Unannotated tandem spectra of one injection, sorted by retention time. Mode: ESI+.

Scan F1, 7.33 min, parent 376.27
126.12:4.0  209.17:18.6  218.17:9.1  275.20:10.4  292.23:25.2  302.21:18.2  376.27:100.0

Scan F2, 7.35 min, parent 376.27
125.14:4.9  209.17:20.0  218.17:9.5  275.20:11.8  292.23:22.6  302.21:16.9  376.27:100.0

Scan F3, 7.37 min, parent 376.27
126.12:4.6  209.17:18.5  218.17:10.3  275.20:11.6  292.23:19.8  302.21:17.4  376.27:100.0

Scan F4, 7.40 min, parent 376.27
125.14:3.9  209.17:19.2  218.17:9.2  275.20:11.2  292.23:21.8  302.21:18.5  376.27:100.0

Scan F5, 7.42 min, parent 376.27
125.14:3.9  209.17:18.8  218.17:10.3  275.20:10.0  292.23:21.6  302.21:17.6  376.27:100.0

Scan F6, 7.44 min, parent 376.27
125.14:3.9  209.17:18.0  218.17:8.1  275.20:9.2  292.23:19.1  302.21:16.0  376.27:100.0

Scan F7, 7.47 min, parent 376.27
125.14:4.2  209.17:20.0  218.17:9.3  275.20:11.1  292.23:20.8  302.21:17.7  376.27:100.0

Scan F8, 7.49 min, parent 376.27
125.14:4.2  209.17:17.9  218.17:9.5  275.20:9.9  292.23:21.4  302.21:16.6  376.27:100.0

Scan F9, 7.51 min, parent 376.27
125.14:3.7  209.17:17.6  218.17:8.9  275.20:10.2  292.23:20.8  302.21:17.8  376.27:100.0

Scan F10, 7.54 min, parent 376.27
126.12:3.1  209.17:17.7  218.17:9.2  275.20:10.1  292.23:21.9  302.21:16.2  376.27:100.0

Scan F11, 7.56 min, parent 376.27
125.14:4.3  209.17:17.9  218.17:9.4  275.20:10.3  292.23:20.8  302.21:16.5  376.27:100.0

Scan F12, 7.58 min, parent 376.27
125.14:3.9  209.17:16.8  218.17:8.6  275.20:9.0  292.23:18.0  302.21:15.7  376.27:100.0

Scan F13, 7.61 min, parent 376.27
125.14:3.6  209.17:18.3  218.17:9.0  275.20:10.0  292.23:18.5  302.21:16.0  376.27:100.0

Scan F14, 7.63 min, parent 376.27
125.14:3.8  191.16:1.5  209.17:17.8  218.17:8.9  275.20:9.8  292.23:20.4  302.21:16.1  376.27:100.0

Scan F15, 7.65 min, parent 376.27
125.14:3.1  209.17:17.1  218.17:8.3  275.20:9.6  292.23:19.5  302.21:16.0  376.27:100.0

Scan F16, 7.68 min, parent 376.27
125.14:3.3  209.17:18.4  218.17:8.3  275.20:10.0  292.23:18.6  302.21:15.1  376.27:100.0

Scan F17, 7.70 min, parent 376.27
125.14:3.8  209.17:18.0  218.17:8.6  275.20:9.4  292.23:20.0  302.21:15.6  376.27:100.0

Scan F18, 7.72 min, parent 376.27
125.14:3.8  209.17:16.8  218.17:8.8  275.20:9.2  292.23:18.2  302.21:16.6  376.27:100.0

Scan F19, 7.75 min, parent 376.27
125.14:3.3  209.17:17.1  218.17:8.2  275.20:9.9  292.23:18.1  302.21:16.2  376.27:100.0

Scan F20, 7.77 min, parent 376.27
125.14:3.4  209.17:17.5  218.17:8.0  275.20:9.1  292.23:19.2  302.21:15.1  376.27:100.0

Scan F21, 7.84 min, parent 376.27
125.14:4.1  209.17:18.0  218.17:8.8  275.20:10.2  292.22:20.0  302.21:16.0  376.27:100.0

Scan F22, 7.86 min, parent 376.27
125.14:3.8  209.17:15.6  218.17:8.7  275.20:9.3  292.23:19.4  302.21:16.3  376.27:100.0

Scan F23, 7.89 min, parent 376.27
125.14:3.6  191.16:1.6  209.17:17.6  218.17:8.7  275.20:10.1  292.23:19.8  302.21:17.0  376.27:100.0

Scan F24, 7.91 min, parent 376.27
125.14:3.4  191.16:1.3  209.17:16.7  218.17:8.3  275.20:9.5  292.22:19.0  302.21:16.1  376.27:100.0

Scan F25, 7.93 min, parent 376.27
126.12:3.4  209.17:17.3  218.17:8.7  275.20:10.2  292.23:19.7  302.21:16.2  376.27:100.0

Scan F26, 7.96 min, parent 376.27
125.14:3.4  209.17:16.8  218.17:8.5  275.20:10.4  292.23:18.6  302.21:16.6  376.27:100.0

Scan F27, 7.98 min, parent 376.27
125.14:3.4  191.16:1.6  209.17:17.8  218.17:8.1  275.20:10.3  292.23:20.1  302.21:15.8  376.27:100.0

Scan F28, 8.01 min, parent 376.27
125.14:3.3  191.16:1.7  209.17:18.1  218.17:8.4  275.20:10.2  292.23:19.4  302.21:17.0  376.27:100.0

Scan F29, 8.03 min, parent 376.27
125.14:3.1  191.16:1.8  209.17:15.1  218.17:7.7  275.20:8.8  292.23:18.6  302.21:15.0  358.27:0.7  376.27:100.0

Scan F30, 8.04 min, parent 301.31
95.17:4.5  113.13:10.5  240.26:100.0  301.31:27.2

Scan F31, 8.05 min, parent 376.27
125.14:3.4  191.16:1.6  209.17:17.1  218.17:8.5  275.20:9.7  292.23:19.8  302.21:16.5  376.27:100.0

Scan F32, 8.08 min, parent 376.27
125.14:3.2  209.17:16.6  218.17:8.8  275.20:9.7  292.23:19.1  302.21:16.0  376.27:100.0

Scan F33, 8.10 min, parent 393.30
209.17:7.8  292.22:13.4  302.21:17.1  376.27:100.0

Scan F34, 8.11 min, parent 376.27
125.14:3.0  191.16:1.8  209.17:15.6  218.17:7.9  275.20:8.6  292.23:17.8  302.21:16.6  376.27:100.0

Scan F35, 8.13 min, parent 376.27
125.14:3.1  191.16:1.6  209.17:16.8  210.17:2.2  218.17:7.9  275.20:9.3  292.23:18.7  302.21:16.8  376.27:100.0

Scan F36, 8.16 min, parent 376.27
125.14:3.1  191.16:1.8  209.17:16.5  218.17:7.7  275.20:9.5  292.23:19.1  302.21:16.3  376.27:100.0

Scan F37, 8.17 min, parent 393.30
209.17:9.4  292.22:14.1  302.21:16.6  376.27:100.0

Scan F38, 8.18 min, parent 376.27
125.14:3.2  191.16:1.7  209.17:16.5  210.17:1.9  218.17:7.7  275.20:9.1  292.23:18.0  302.21:15.4  343.24:0.7  376.27:100.0

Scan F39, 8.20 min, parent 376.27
125.14:2.8  191.16:1.6  209.17:14.8  218.17:7.6  275.20:8.5  292.23:18.5  302.21:15.1  358.26:0.8  376.27:100.0

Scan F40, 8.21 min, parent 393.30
209.17:7.0  292.22:13.0  302.21:15.0  376.27:100.0

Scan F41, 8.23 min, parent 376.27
125.14:3.0  191.16:1.7  209.17:14.8  210.17:1.8  218.17:7.2  275.20:9.2  292.23:18.7  302.21:14.8  343.24:0.6  358.26:0.8  376.27:100.0  376.52:1.1

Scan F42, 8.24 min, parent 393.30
209.17:5.9  292.23:12.6  302.21:14.5  376.27:100.0

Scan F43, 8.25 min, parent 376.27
125.14:3.1  191.16:2.0  209.17:16.7  210.17:2.0  218.17:8.5  275.20:10.9  276.20:1.8  292.23:20.7  293.21:8.6  302.21:17.6  303.21:3.4  343.24:0.7  358.26:1.0  376.27:100.0  376.53:1.5

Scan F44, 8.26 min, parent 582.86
210.12:3.1  395.24:100.0  404.25:59.5  582.86:54.7

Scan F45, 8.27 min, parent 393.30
209.17:8.2  216.65:12.0  218.17:3.7  275.20:8.0  292.23:14.3  302.21:23.7  376.27:100.0

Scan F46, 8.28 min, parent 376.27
125.14:3.1  191.16:1.8  209.17:15.9  210.17:1.9  218.17:8.3  275.20:9.8  292.23:19.9  293.21:8.7  302.21:17.0  303.21:3.4  343.24:0.7  358.26:0.9  376.27:100.0  376.53:1.5

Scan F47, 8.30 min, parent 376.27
125.14:3.1  191.16:1.6  209.17:15.7  210.17:1.7  218.17:7.4  275.20:9.2  292.23:18.2  302.21:14.6  358.26:0.9  376.27:100.0

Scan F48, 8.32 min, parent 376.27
125.14:3.3  191.16:1.8  209.17:17.4  218.17:8.8  275.20:9.8  292.23:19.2  302.21:14.9  376.27:100.0

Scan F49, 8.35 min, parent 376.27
125.14:3.8  209.17:19.5  218.17:9.5  275.20:9.8  292.23:21.1  302.21:16.9  376.27:100.0

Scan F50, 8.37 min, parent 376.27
125.14:3.6  209.17:15.7  218.17:7.6  275.20:10.7  292.23:18.3  302.21:13.7  376.27:100.0

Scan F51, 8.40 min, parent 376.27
125.14:3.9  209.17:14.8  218.17:7.3  292.23:15.6  302.21:14.1  376.27:100.0

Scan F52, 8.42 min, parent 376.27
125.14:3.6  209.17:15.0  292.23:15.8  302.21:13.8  376.27:100.0

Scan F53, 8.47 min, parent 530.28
70.17:10.1  116.14:100.0  119.16:60.2  135.14:5.9  415.22:8.7

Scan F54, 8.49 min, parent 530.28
70.17:10.3  116.14:100.0  119.16:68.7  133.13:6.3  415.22:8.2

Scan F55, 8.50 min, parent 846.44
119.16:100.0  135.14:33.4  281.16:12.8  415.22:63.0  432.25:25.9  437.20:45.7

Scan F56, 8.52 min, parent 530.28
70.17:10.4  91.14:3.5  116.14:100.0  119.16:99.3  133.13:10.4  415.22:8.8

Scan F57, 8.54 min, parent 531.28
70.17:4.9  91.14:2.8  116.14:36.9  119.16:100.0  133.13:11.7  135.14:3.9  263.16:6.4  397.21:2.7  415.22:2.8  531.28:6.9

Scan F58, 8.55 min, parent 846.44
107.16:2.3  119.16:100.0  135.14:35.7  147.12:5.7  233.11:4.4  281.16:12.1  300.14:5.7  415.22:62.6  432.25:29.8  437.20:68.3

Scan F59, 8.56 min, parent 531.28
91.14:2.8  116.14:11.4  119.16:100.0  120.16:8.3  133.13:11.6  135.14:3.3  263.16:6.3  397.21:2.7  531.28:8.3

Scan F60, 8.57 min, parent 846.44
119.16:100.0  135.14:34.9  147.12:5.5  281.16:11.2  300.14:7.2  415.22:62.7  432.25:26.9  437.20:70.9

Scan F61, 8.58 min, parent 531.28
70.17:3.3  91.14:2.6  116.14:34.1  119.16:100.0  133.13:10.4  135.15:3.6  263.16:5.4  397.21:2.3  415.22:2.9  531.28:7.3

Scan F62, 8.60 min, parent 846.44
119.16:100.0  135.14:37.6  281.16:10.6  415.22:63.9  432.25:24.7  437.20:66.6

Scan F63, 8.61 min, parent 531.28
70.17:11.7  116.14:100.0  119.16:68.8  135.14:8.1  415.22:8.6  531.28:5.2

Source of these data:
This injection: run type: medium control; material: culture supernatant and cell pellet extract; medium: SM10; strain: SCSIO 001680 (strain 63); time: 12 days; method: positive mode LC-MS/MS
Project: Streptomyces sp. SCSIO 001680 associated with nudibranch
Repository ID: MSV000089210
